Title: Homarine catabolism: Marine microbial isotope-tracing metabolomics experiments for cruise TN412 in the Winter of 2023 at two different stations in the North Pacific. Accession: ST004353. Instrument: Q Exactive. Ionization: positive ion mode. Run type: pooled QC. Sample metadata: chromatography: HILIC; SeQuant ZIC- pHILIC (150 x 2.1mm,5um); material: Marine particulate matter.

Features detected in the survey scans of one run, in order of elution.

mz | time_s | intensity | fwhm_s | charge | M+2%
117.066 | 507 | 7.5e4 | 5 | - | -
149.082 | 507 | 7.2e4 | 6 | - | -
102.067 | 507 | 5.5e4 | 5 | - | -
141.077 | 507 | 5.1e4 | 7 | - | -
202.108 | 507 | 4.7e4 | 9 | - | -
156.077 | 507 | 3.8e4 | 9 | - | -
107.071 | 507 | 3.8e4 | 67 | - | -
153.077 | 507 | 3.4e4 | 20 | - | -
135.067 | 507 | 3.2e4 | 20 | - | -
145.097 | 507 | 3.1e4 | 8 | - | -
332.097 | 507 | 3.1e4 | 10 | - | -
101.071 | 508 | 1.8e5 | 5 | - | -
140.082 | 508 | 1.7e5 | 4 | - | -
123.067 | 508 | 1.3e5 | 5 | - | -
85.077 | 508 | 1.2e5 | 5 | - | -
136.087 | 508 | 8.5e4 | 5 | - | -
126.066 | 508 | 8.0e4 | 5 | - | -
179.093 | 508 | 7.6e4 | 7 | - | -
166.098 | 508 | 7.4e4 | 5 | - | -
175.098 | 508 | 7.2e4 | 7 | - | -
152.071 | 508 | 6.8e4 | 16 | - | -
151.098 | 508 | 6.2e4 | 7 | - | -
138.066 | 508 | 6.0e4 | 8 | - | -
148.087 | 508 | 3.8e4 | 11 | - | -
139.098 | 508 | 3.2e4 | 15 | - | -
205.097 | 509 | 1.5e5 | 16 | 1 | -
95.050 | 509 | 7.2e4 | 14 | - | -
126.092 | 509 | 3.2e4 | 49 | - | -
119.083 | 510 | 5.2e4 | 6 | - | -
215.164 | 510 | 3.1e4 | 17 | - | -
313.176 | 511 | 5.3e4 | 89 | - | -
208.100 | 511 | 4.0e4 | 16 | - | -
188.071 | 512 | 1.6e5 | 15 | 1 | -
112.051 | 512 | 7.5e4 | 4 | - | -
341.104 | 513 | 5.3e4 | 68 | - | -
195.996 | 513 | 4.0e4 | 19 | - | -
174.124 | 514 | 5.2e4 | 8 | - | -
339.264 | 514 | 5.1e4 | 14 | - | -
84.064 | 514 | 3.9e4 | 18 | - | -
109.102 | 514 | 3.6e4 | 38 | - | -
231.134 | 514 | 3.2e4 | 5 | - | -
316.188 | 514 | 6.6e4 | 56 | - | -
213.094 | 514 | 6.3e4 | 8 | - | -
149.023 | 516 | 3.0e5 | 489 | - | -
91.030 | 516 | 6.6e4 | 80 | - | -
75.100 | 516 | 4.6e4 | 31 | - | -
225.079 | 516 | 4.2e4 | 9 | - | -
257.267 | 516 | 3.6e4 | 18 | - | -
159.031 | 517 | 4.9e4 | 13 | - | -
112.421 | 517 | 3.2e4 | 14 | - | -
124.100 | 517 | 3.1e4 | 14 | - | -
123.067 | 518 | 7.9e4 | 4 | - | -
402.016 | 518 | 3.2e4 | 12 | - | -
74.061 | 519 | 1.7e5 | 49 | - | -
112.051 | 520 | 1.5e5 | 6 | - | -
80.050 | 520 | 9.3e4 | 167 | - | -
209.084 | 520 | 6.5e4 | 14 | - | -
192.123 | 520 | 4.4e4 | 18 | - | -
632.847 | 520 | 3.2e4 | 6 | - | -
176.128 | 521 | 1.3e5 | 13 | - | -
113.110 | 521 | 1.3e5 | 17 | - | -
186.113 | 521 | 1.2e5 | 12 | - | -
93.070 | 521 | 1.2e5 | 138 | - | -
220.118 | 521 | 5.0e4 | 12 | - | -
188.038 | 521 | 3.6e4 | 14 | - | -
89.108 | 521 | 3.3e4 | 39 | - | -
143.082 | 522 | 2.6e5 | 4 | - | -
159.076 | 522 | 1.4e5 | 12 | - | -
347.145 | 522 | 4.0e4 | 12 | - | -
127.050 | 522 | 3.8e4 | 21 | - | -
252.025 | 522 | 3.5e4 | 40 | - | -
141.066 | 523 | 1.6e5 | 11 | - | -
284.295 | 523 | 7.4e4 | 123 | - | -
95.050 | 523 | 6.9e4 | 13 | - | -
297.049 | 523 | 5.0e4 | 81 | - | -
144.928 | 523 | 3.9e4 | 38 | - | -
119.084 | 524 | 3.9e4 | 25 | - | -
244.079 | 524 | 3.4e4 | 18 | - | -
136.062 | 524 | 3.3e4 | 39 | - | -
160.023 | 525 | 3.1e4 | 24 | - | -
486.865 | 527 | 4.1e4 | 42 | - | -
189.123 | 527 | 3.7e4 | 10 | - | -
368.098 | 527 | 3.1e4 | 27 | - | -
176.105 | 528 | 3.3e5 | 17 | 1 | 10
356.192 | 528 | 6.3e4 | 8 | - | -
464.845 | 528 | 4.4e4 | 38 | - | -
245.096 | 528 | 4.2e4 | 25 | - | -
180.118 | 529 | 9.8e4 | 17 | - | -
162.095 | 529 | 9.3e4 | 17 | - | -
266.075 | 530 | 2.2e5 | 12 | 1 | -
182.067 | 530 | 1.6e5 | 12 | - | -
179.121 | 530 | 1.5e5 | 17 | - | -
380.875 | 530 | 8.1e4 | 46 | - | -
362.023 | 530 | 5.2e4 | 26 | - | -
185.092 | 530 | 2.9e5 | 12 | - | -
244.093 | 530 | 2.4e5 | 13 | - | -
137.082 | 530 | 9.6e4 | 6 | - | -
179.115 | 530 | 8.6e4 | 15 | - | -
424.865 | 530 | 4.0e4 | 45 | - | -
199.181 | 530 | 3.2e4 | 78 | - | -
